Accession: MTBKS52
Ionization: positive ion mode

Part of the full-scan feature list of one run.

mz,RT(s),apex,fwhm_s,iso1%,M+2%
186.964,8,2.2e1,4,-,-
143.961,12,1.9e1,13,-,-
145.930,19,2.1e1,15,-,-
186.959,23,2.2e1,17,-,-
143.959,25,2.0e1,5,-,-
117.937,27,2.3e1,7,-,-
117.936,31,2.3e1,11,-,-
130.966,32,3.8e1,12,-,-
145.933,38,2.7e1,8,-,-
128.954,38,3.0e1,7,-,-
158.961,39,5.9e1,6,-,-
130.970,40,4.4e1,3,-,-
146.166,41,4.7e1,7,-,-
785.813,42,5.6e1,4,-,-
298.940,42,3.4e1,2,-,-
842.845,42,3.0e1,4,-,-
338.920,42,1.8e1,4,-,-
555.854,43,7.5e1,4,-,-
498.903,43,6.5e1,4,-,-
100.025,43,6.0e1,5,15,-
483.848,43,5.7e1,4,-,-
582.892,43,5.5e1,3,-,-
451.904,43,5.3e1,3,-,-
244.870,43,5.2e1,4,-,-
870.816,43,5.2e1,4,-,-
301.901,43,5.1e1,4,-,-
583.893,43,4.9e1,4,-,-
445.835,43,4.9e1,5,-,-
784.824,43,4.9e1,4,-,-
482.854,43,4.4e1,4,-,-
783.815,43,4.3e1,3,-,-
475.776,43,4.2e1,3,-,-
105.003,43,3.8e1,4,-,-
901.790,43,3.7e1,4,-,-
637.811,43,3.7e1,3,-,-
110.317,43,3.5e1,3,-,-
841.833,43,3.4e1,2,-,-
759.830,43,3.1e1,3,-,-
116.987,43,3.0e1,4,-,-
222.908,43,3.0e1,3,-,-
724.867,43,2.9e1,3,-,-
470.909,43,2.9e1,3,-,-
354.936,43,2.8e1,3,-,-
485.835,43,2.5e1,4,-,-
110.263,43,2.0e1,2,-,-
614.869,43,7.8e1,3,-,-
645.849,43,6.9e1,4,-,-
755.846,43,6.8e1,3,-,-
215.915,43,6.7e1,4,-,-
496.908,43,6.2e1,4,-,-
300.901,43,5.3e1,4,-,-
869.836,43,5.2e1,4,-,-
727.859,43,4.8e1,3,-,-
499.898,43,4.6e1,3,-,-
754.857,43,4.5e1,4,-,-
387.895,43,4.2e1,3,-,-
367.876,43,3.3e1,4,-,-
152.037,43,3.1e1,4,-,-
898.806,43,2.9e1,3,-,-
398.827,43,2.7e1,4,-,-
840.839,43,2.7e1,4,-,-
897.792,43,2.4e1,4,-,-
681.826,43,2.3e1,3,-,-
699.852,43,2.3e1,3,-,-
267.929,43,2.3e1,3,-,-
875.810,43,2.1e1,4,-,-
296.946,44,7.0e1,4,-,-
703.778,44,6.5e1,4,-,-
556.854,44,6.5e1,3,-,-
416.875,44,5.9e1,3,-,-
442.865,44,4.7e1,5,-,-
123.045,44,4.0e1,3,-,-
327.897,44,3.9e1,4,-,-
285.894,44,3.7e1,3,-,-
115.990,44,3.6e1,4,-,-
789.790,44,3.0e1,2,-,-
417.873,44,3.0e1,4,-,-
110.680,44,2.9e1,3,-,-
329.896,44,2.4e1,3,-,-
145.939,44,2.0e1,3,-,-
443.869,44,5.3e1,4,-,-
117.949,44,3.9e1,3,-,-
330.854,44,3.4e1,4,-,-
369.877,44,2.5e1,4,-,-
512.817,44,2.4e1,3,-,-
711.786,44,2.3e1,4,-,-
358.835,47,7.2e1,3,-,-
276.871,47,6.5e1,2,-,-
310.829,51,7.8e1,5,-,-
131.054,51,6.7e1,4,-,-
120.067,51,5.2e1,3,-,-
458.901,51,3.1e1,3,-,-
312.826,51,2.5e1,3,-,-
177.061,52,3.2e1,4,-,-
298.989,52,4.4e1,4,-,-
203.053,52,3.4e1,3,-,-
176.892,53,2.5e1,4,-,-
304.151,55,2.5e1,5,-,-
1027.352,55,5.8e1,2,-,-
324.063,55,4.8e1,3,-,-
